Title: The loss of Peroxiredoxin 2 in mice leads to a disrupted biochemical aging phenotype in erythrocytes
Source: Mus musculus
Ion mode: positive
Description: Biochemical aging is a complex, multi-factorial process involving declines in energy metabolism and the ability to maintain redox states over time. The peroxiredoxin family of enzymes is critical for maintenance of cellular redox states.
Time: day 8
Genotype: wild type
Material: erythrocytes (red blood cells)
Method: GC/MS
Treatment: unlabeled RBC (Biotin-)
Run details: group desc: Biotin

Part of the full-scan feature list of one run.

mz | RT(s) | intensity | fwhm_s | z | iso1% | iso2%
106.2 | 784 | 8.6e4 | 1 | - | - | -
118.1 | 784 | 8.5e4 | 1 | - | - | -
85.3 | 784 | 7.8e4 | 2 | - | - | -
83.0 | 784 | 7.7e4 | 1 | - | - | -
328.4 | 784 | 7.6e4 | 1 | - | - | -
103.1 | 784 | 6.9e4 | 1 | - | - | -
78.1 | 785 | 9.9e4 | 2 | - | - | -
67.0 | 785 | 8.9e4 | 1 | - | - | -
132.2 | 785 | 9.4e4 | 2 | - | - | -
209.1 | 785 | 1.3e5 | 2 | - | - | -
206.6 | 786 | 1.3e5 | 1 | - | - | -
95.7 | 786 | 6.1e4 | 2 | - | - | -
372.1 | 786 | 7.0e4 | 2 | - | - | -
205.3 | 787 | 7.8e4 | 2 | - | - | -
282.3 | 787 | 9.5e4 | 3 | - | - | -
341.1 | 787 | 9.5e4 | 5 | - | - | -
429.2 | 787 | 8.7e4 | 2 | - | - | -
70.0 | 787 | 6.4e4 | 1 | - | - | -
192.1 | 787 | 6.6e4 | 3 | - | - | -
57.2 | 787 | 1.4e5 | 1 | - | - | -
341.4 | 788 | 9.8e4 | 2 | - | - | -
133.1 | 788 | 1.0e5 | 2 | - | - | -
72.0 | 788 | 7.7e4 | 4 | - | - | -
66.7 | 789 | 6.8e4 | 2 | - | - | -
206.2 | 790 | 9.5e4 | 3 | - | - | -
267.2 | 790 | 6.6e4 | 3 | - | - | -
280.3 | 790 | 7.2e4 | 4 | - | - | -
93.1 | 790 | 7.3e4 | 2 | - | - | -
91.0 | 790 | 6.6e4 | 1 | - | - | -
148.1 | 790 | 1.1e5 | 6 | - | - | -
132.8 | 790 | 8.2e4 | 2 | - | - | -
131.3 | 790 | 6.6e4 | 4 | - | - | -
75.6 | 791 | 7.2e4 | 1 | - | - | -
145.4 | 791 | 6.1e4 | 3 | - | - | -
72.4 | 792 | 1.2e5 | 2 | - | - | -
69.3 | 792 | 7.0e4 | 1 | - | - | -
135.1 | 792 | 6.8e4 | 1 | - | - | -
119.2 | 792 | 6.7e4 | 2 | - | - | -
67.1 | 792 | 6.6e4 | 3 | - | - | -
283.0 | 792 | 6.7e4 | 1 | - | - | -
59.0 | 792 | 6.4e4 | 1 | - | - | -
96.0 | 793 | 8.3e4 | 5 | - | - | -
69.1 | 793 | 7.6e4 | 1 | - | - | -
72.2 | 793 | 6.8e4 | 4 | - | - | -
209.1 | 795 | 1.7e5 | 4 | - | - | -
267.2 | 795 | 7.5e4 | 3 | - | - | -
69.0 | 795 | 7.2e4 | 2 | - | - | -
96.3 | 795 | 7.4e4 | 2 | - | - | -
145.4 | 795 | 6.1e4 | 1 | - | - | -
281.2 | 796 | 2.3e5 | 6 | - | - | -
221.3 | 796 | 1.2e5 | 2 | - | - | -
355.2 | 796 | 7.9e4 | 2 | - | - | -
71.8 | 796 | 6.5e4 | 2 | - | - | -
205.2 | 796 | 7.8e4 | 2 | - | - | -
149.1 | 796 | 6.4e4 | 6 | - | - | -
299.1 | 796 | 8.6e4 | 4 | - | - | -
355.0 | 798 | 8.5e4 | 2 | - | - | -
341.1 | 798 | 1.4e5 | 12 | - | - | -
429.2 | 798 | 7.1e4 | 1 | - | - | -
206.3 | 798 | 1.5e5 | 3 | - | - | -
327.0 | 798 | 6.7e4 | 2 | 1 | 33 | -
221.3 | 799 | 8.3e4 | 2 | - | - | -
92.9 | 799 | 8.1e4 | 2 | - | - | -
282.1 | 800 | 1.2e5 | 2 | - | - | -
193.2 | 800 | 9.3e4 | 4 | - | - | -
204.3 | 800 | 7.4e4 | 3 | - | - | -
205.7 | 801 | 7.7e4 | 4 | - | - | -
265.1 | 801 | 7.8e4 | 3 | - | - | -
280.3 | 802 | 8.7e4 | 1 | - | - | -
191.0 | 802 | 1.3e5 | 3 | - | - | -
283.2 | 802 | 6.1e4 | 7 | - | - | -
131.2 | 802 | 6.9e4 | 2 | - | - | -
548.3 | 802 | 6.4e4 | 1 | 1 | 37 | -
74.1 | 803 | 1.1e5 | 10 | - | - | -
156.1 | 803 | 1.1e5 | 1 | - | - | -
117.1 | 803 | 8.3e4 | 1 | - | - | -
313.2 | 803 | 6.2e4 | 3 | - | - | -
282.1 | 803 | 8.9e4 | 2 | - | - | -
354.5 | 803 | 6.8e4 | 2 | - | - | -
283.1 | 803 | 6.6e4 | 1 | - | - | -
93.1 | 804 | 6.4e4 | 2 | - | - | -
59.1 | 804 | 6.1e4 | 2 | - | - | -
342.0 | 804 | 9.7e4 | 1 | - | - | -
221.1 | 805 | 8.8e4 | 4 | - | - | -
77.0 | 805 | 7.8e4 | 2 | - | - | -
146.0 | 805 | 6.7e4 | 1 | - | - | -
355.2 | 805 | 6.4e4 | 3 | - | - | -
72.4 | 805 | 1.5e5 | 4 | - | - | -
103.1 | 805 | 6.8e4 | 1 | - | - | -
311.5 | 807 | 6.6e4 | 4 | - | - | -
192.7 | 807 | 6.8e4 | 2 | - | - | -
205.6 | 808 | 9.3e4 | 2 | - | - | -
91.0 | 808 | 6.4e4 | 3 | - | - | -
283.2 | 808 | 9.5e4 | 2 | 1 | 26 | 22
355.2 | 808 | 8.5e4 | 1 | - | - | -
79.1 | 808 | 6.1e4 | 1 | - | - | -
93.1 | 808 | 7.2e4 | 3 | - | - | -
189.2 | 809 | 6.6e4 | 2 | - | - | -
267.2 | 809 | 8.0e4 | 7 | - | - | -
326.8 | 809 | 7.1e4 | 1 | - | - | -
177.0 | 809 | 6.9e4 | 2 | - | - | -
146.7 | 810 | 1.8e5 | 2 | - | - | -
77.0 | 810 | 9.7e4 | 3 | - | - | -
282.9 | 810 | 6.4e4 | 3 | - | - | -
190.9 | 810 | 1.5e5 | 3 | - | - | -
205.3 | 810 | 8.0e4 | 1 | - | - | -
191.2 | 811 | 1.1e5 | 4 | - | - | -
355.3 | 811 | 7.2e4 | 2 | - | - | -
57.1 | 811 | 6.8e4 | 3 | - | - | -
76.7 | 811 | 6.8e4 | 2 | - | - | -
206.4 | 812 | 1.7e5 | 3 | - | - | -
95.2 | 812 | 7.9e4 | 4 | - | - | -
135.2 | 812 | 7.1e4 | 1 | - | - | -
342.2 | 812 | 7.1e4 | 2 | - | - | -
311.4 | 813 | 1.2e5 | 4 | - | - | -
72.3 | 814 | 1.3e5 | 9 | - | - | -
280.7 | 814 | 1.2e5 | 1 | - | - | -
133.1 | 814 | 8.8e4 | 4 | - | - | -
209.1 | 816 | 1.7e5 | 5 | - | - | -
221.2 | 816 | 8.1e4 | 8 | - | - | -
355.2 | 816 | 8.0e4 | 2 | - | - | -
283.2 | 816 | 7.6e4 | 4 | - | - | -
177.1 | 816 | 7.3e4 | 1 | - | - | -
149.1 | 816 | 6.4e4 | 3 | - | - | -
205.2 | 817 | 9.6e4 | 2 | - | - | -
57.1 | 817 | 7.7e4 | 2 | - | - | -
55.1 | 817 | 1.2e5 | 1 | - | - | -
216.1 | 817 | 9.9e4 | 1 | - | - | -
191.3 | 818 | 1.1e5 | 1 | - | - | -
267.1 | 818 | 1.0e5 | 1 | - | - | -
146.4 | 818 | 1.3e5 | 2 | - | - | -
205.6 | 818 | 7.0e4 | 3 | - | - | -
129.1 | 818 | 6.4e4 | 2 | - | - | -
131.1 | 818 | 7.1e4 | 2 | - | - | -
343.2 | 818 | 6.7e4 | 2 | - | - | -
135.2 | 820 | 6.8e4 | 2 | - | - | -
69.0 | 820 | 7.7e4 | 4 | - | - | -
341.9 | 820 | 7.6e4 | 3 | - | - | -
134.9 | 820 | 7.4e4 | 2 | - | - | -
72.0 | 821 | 6.1e4 | 3 | - | - | -
206.1 | 821 | 1.4e5 | 5 | - | - | -
105.1 | 821 | 7.3e4 | 2 | - | - | -
355.1 | 821 | 9.3e4 | 1 | - | - | -
204.7 | 821 | 7.9e4 | 3 | - | - | -
72.4 | 822 | 1.5e5 | 6 | - | - | -
192.1 | 822 | 6.5e4 | 2 | - | - | -
377.1 | 822 | 6.2e4 | 1 | - | - | -
96.1 | 823 | 1.1e5 | 2 | - | - | -
205.7 | 823 | 1.1e5 | 2 | - | - | -
133.1 | 823 | 1.3e5 | 3 | - | - | -
343.3 | 824 | 7.8e4 | 2 | - | - | -
148.1 | 824 | 7.8e4 | 5 | - | - | -
282.2 | 824 | 1.3e5 | 2 | - | - | -
221.1 | 824 | 7.1e4 | 6 | - | - | -
149.1 | 824 | 6.9e4 | 2 | - | - | -
190.3 | 824 | 6.3e4 | 2 | - | - | -
71.5 | 824 | 6.2e4 | 2 | - | - | -
146.4 | 825 | 9.2e4 | 3 | - | - | -
72.6 | 826 | 1.8e5 | 1 | - | - | -
342.1 | 826 | 7.7e4 | 5 | - | - | -
267.1 | 826 | 1.0e5 | 5 | - | - | -
192.7 | 827 | 8.4e4 | 2 | - | - | -
190.6 | 827 | 7.6e4 | 2 | - | - | -
119.0 | 827 | 7.2e4 | 4 | - | - | -
117.1 | 827 | 6.3e4 | 2 | - | - | -
135.0 | 827 | 8.4e4 | 2 | - | - | -
204.8 | 827 | 6.5e4 | 2 | - | - | -
343.2 | 827 | 6.2e4 | 1 | - | - | -
203.8 | 827 | 6.1e4 | 2 | - | - | -
149.1 | 828 | 6.2e4 | 2 | - | - | -
312.8 | 828 | 8.4e4 | 1 | - | - | -
265.0 | 828 | 8.4e4 | 3 | - | - | -
267.2 | 828 | 8.3e4 | 4 | - | - | -
300.9 | 828 | 7.0e4 | 2 | - | - | -
148.4 | 828 | 8.0e4 | 3 | - | - | -
132.2 | 828 | 7.8e4 | 4 | - | - | -
354.9 | 829 | 9.0e4 | 2 | - | - | -
341.7 | 829 | 6.3e4 | 2 | - | - | -
253.1 | 829 | 6.3e4 | 3 | - | - | -
95.1 | 830 | 8.3e4 | 4 | - | - | -
93.1 | 830 | 6.2e4 | 2 | - | - | -
311.4 | 830 | 1.8e5 | 1 | 1 | 29 | 20
190.9 | 830 | 1.5e5 | 1 | - | - | -
76.9 | 830 | 8.8e4 | 3 | - | - | -
211.1 | 830 | 7.4e4 | 1 | - | - | -
129.1 | 831 | 8.0e4 | 7 | - | - | -
266.9 | 831 | 7.9e4 | 4 | - | - | -
135.2 | 831 | 7.8e4 | 2 | - | - | -
118.4 | 831 | 6.4e4 | 1 | - | - | -
205.2 | 831 | 9.3e4 | 3 | - | - | -
325.1 | 831 | 6.8e4 | 2 | - | - | -
116.5 | 831 | 6.2e4 | 1 | - | - | -
144.3 | 831 | 8.0e4 | 2 | - | - | -
163.0 | 831 | 6.5e4 | 1 | - | - | -
131.1 | 832 | 1.1e5 | 2 | - | - | -
239.2 | 832 | 8.7e4 | 1 | - | - | -
57.2 | 832 | 8.2e4 | 3 | - | - | -
96.0 | 832 | 1.2e5 | 4 | - | - | -
342.2 | 832 | 1.1e5 | 2 | - | - | -
169.1 | 832 | 7.9e4 | 1 | - | - | -
